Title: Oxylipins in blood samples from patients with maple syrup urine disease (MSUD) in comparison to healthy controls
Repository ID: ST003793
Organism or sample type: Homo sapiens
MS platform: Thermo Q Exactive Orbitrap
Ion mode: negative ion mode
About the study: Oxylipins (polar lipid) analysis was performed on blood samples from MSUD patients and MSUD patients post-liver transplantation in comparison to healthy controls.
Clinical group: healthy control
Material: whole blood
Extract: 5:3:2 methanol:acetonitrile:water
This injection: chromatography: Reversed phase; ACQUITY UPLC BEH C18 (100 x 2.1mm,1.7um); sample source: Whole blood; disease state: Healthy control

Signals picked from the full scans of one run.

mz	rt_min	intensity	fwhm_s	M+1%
187.072	0.74	1.0e5	5	-
134.942	0.75	4.7e5	5	-
434.903	0.75	2.5e5	4	-
179.859	0.75	2.3e5	4	-
302.945	0.75	2.1e5	4	-
437.930	0.75	1.6e5	4	-
245.043	0.75	1.6e5	5	-
729.998	0.75	1.3e5	4	-
472.055	0.75	1.2e5	2	-
384.959	0.75	1.1e5	4	-
290.861	0.75	1.0e5	4	-
146.866	0.75	4.9e5	7	-
427.014	0.75	4.0e5	4	-
455.902	0.75	2.7e5	4	-
449.000	0.75	2.3e5	4	-
464.973	0.75	2.3e5	4	-
442.009	0.75	2.1e5	4	-
319.044	0.75	1.8e5	5	-
166.883	0.75	1.7e5	3	-
148.863	0.75	1.7e5	5	-
197.021	0.75	1.3e5	3	-
256.015	0.75	1.3e5	4	-
436.901	0.75	9.2e4	4	-
261.038	0.76	5.1e5	5	-
207.014	0.76	4.2e5	5	-
110.984	0.76	3.2e5	9	-
450.877	0.76	2.7e5	4	-
261.028	0.76	2.2e5	4	-
368.009	0.76	2.0e5	6	-
463.955	0.76	1.6e5	5	-
138.979	0.76	1.6e5	4	-
742.069	0.76	1.6e5	4	-
304.923	0.76	1.5e5	4	-
206.850	0.76	1.5e5	5	-
369.983	0.76	1.5e5	4	-
515.068	0.76	1.5e5	3	-
321.064	0.76	1.4e5	2	-
139.050	0.76	1.3e5	5	-
661.113	0.76	1.2e5	3	-
499.955	0.76	1.2e5	4	-
